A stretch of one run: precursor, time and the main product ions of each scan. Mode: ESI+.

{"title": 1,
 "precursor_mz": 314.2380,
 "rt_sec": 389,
 "peaks": [[209.139, 1000], [207.072, 853], [314.234, 762], [269.196, 743], [251.186, 724], [285.255, 476], [289.201, 405], [252.193, 333], [104.038, 319], [296.159, 300], [210.138, 295], [271.192, 291], [152.047, 286], [103.077, 276], [277.143, 276], [249.164, 262], [268.181, 243], [307.217, 243]]}

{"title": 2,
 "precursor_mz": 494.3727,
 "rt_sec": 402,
 "peaks": [[336.241, 1000], [336.743, 301], [112.029, 142], [224.136, 72], [494.373, 71], [223.047, 68], [338.239, 60], [281.180, 55], [317.197, 50], [300.188, 47], [299.186, 46], [337.246, 43], [131.001, 31], [283.184, 29], [337.739, 28], [95.084, 27], [373.228, 26], [471.818, 22]]}

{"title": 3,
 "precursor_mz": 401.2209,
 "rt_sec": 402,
 "peaks": [[299.189, 1000], [281.178, 874], [355.208, 404], [401.220, 383], [317.199, 317], [318.210, 219], [282.178, 201], [300.199, 182], [206.087, 148], [327.758, 145], [241.968, 140], [185.053, 137], [177.001, 135], [373.233, 135], [357.219, 132], [271.989, 129], [123.050, 127], [176.003, 127]]}

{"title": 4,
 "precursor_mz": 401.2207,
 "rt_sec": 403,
 "peaks": [[281.179, 1000], [299.191, 592], [317.201, 375], [401.218, 262], [318.207, 244], [282.186, 177], [207.144, 133], [373.225, 133], [355.720, 124], [215.167, 120], [189.038, 115], [356.225, 111], [93.097, 106], [387.701, 98], [300.192, 95], [331.115, 91], [381.161, 91], [158.926, 89]]}

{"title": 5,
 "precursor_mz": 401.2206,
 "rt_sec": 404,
 "peaks": [[299.188, 1000], [281.176, 680], [401.224, 343], [317.197, 217], [300.193, 211], [210.897, 160], [87.932, 146], [177.007, 146], [383.370, 146], [285.163, 143], [267.956, 140], [115.974, 137], [253.173, 137], [97.943, 134], [356.222, 134], [110.973, 129], [325.199, 129], [150.096, 126]]}

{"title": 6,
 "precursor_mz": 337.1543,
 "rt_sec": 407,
 "peaks": [[224.135, 1000], [223.047, 599], [130.999, 550], [281.178, 547], [317.198, 388], [299.189, 380], [112.026, 253], [299.258, 179], [233.142, 162], [300.257, 152], [149.010, 132], [282.171, 131], [97.100, 128], [224.053, 105], [95.087, 104], [178.108, 101], [300.191, 92], [186.892, 89]]}

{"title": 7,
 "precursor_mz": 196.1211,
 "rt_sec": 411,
 "peaks": [[131.000, 1000], [149.009, 236], [187.123, 198], [187.188, 91], [151.148, 88], [95.088, 86], [109.104, 85], [91.951, 82], [167.026, 79], [178.107, 77], [188.117, 77], [112.991, 73], [167.071, 73], [196.120, 71], [137.134, 70], [98.979, 68], [178.046, 67], [100.987, 65]]}

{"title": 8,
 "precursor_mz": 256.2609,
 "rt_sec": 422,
 "peaks": [[256.262, 1000], [199.923, 109], [245.184, 89], [224.065, 79], [233.179, 72], [209.136, 69], [217.117, 64], [234.932, 64], [250.947, 64], [102.086, 58]]}

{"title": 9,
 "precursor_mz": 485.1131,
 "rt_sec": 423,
 "peaks": [[485.112, 1000], [426.238, 107], [215.094, 91], [414.954, 91], [450.241, 91], [435.313, 89], [258.147, 87], [271.261, 87], [294.928, 80], [419.801, 80], [287.897, 77], [443.149, 77], [466.343, 77], [283.035, 75], [265.021, 73], [406.173, 73], [478.419, 71], [227.061, 66]]}

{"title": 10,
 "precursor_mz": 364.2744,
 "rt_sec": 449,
 "peaks": [[364.275, 1000], [309.210, 366], [259.187, 343], [121.032, 297], [310.213, 292], [362.186, 280], [238.149, 269], [223.049, 251], [321.216, 251], [271.117, 234], [335.202, 229], [173.133, 223], [255.871, 223], [327.222, 217], [267.898, 211], [321.134, 211], [327.286, 211], [345.287, 211]]}

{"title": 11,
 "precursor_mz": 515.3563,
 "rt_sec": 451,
 "peaks": [[515.356, 1000], [284.858, 170], [224.169, 155], [323.952, 143], [511.837, 135], [341.304, 129], [421.155, 123], [488.764, 117], [344.973, 114], [439.172, 102], [292.947, 96], [499.880, 96], [513.323, 91], [369.441, 79], [457.231, 70], [206.953, 56]]}

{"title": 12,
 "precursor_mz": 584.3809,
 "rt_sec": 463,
 "peaks": [[584.384, 1000], [582.416, 329], [333.268, 198], [574.375, 188], [305.268, 185], [452.345, 178], [244.232, 171], [250.003, 164], [359.137, 164], [418.258, 164], [581.304, 164], [250.189, 151], [330.959, 148], [251.181, 144], [387.117, 144], [410.316, 144], [362.308, 141], [376.149, 141]]}

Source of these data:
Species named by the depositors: Homo sapiens
Instrument: maXis
Medium: LB
Project: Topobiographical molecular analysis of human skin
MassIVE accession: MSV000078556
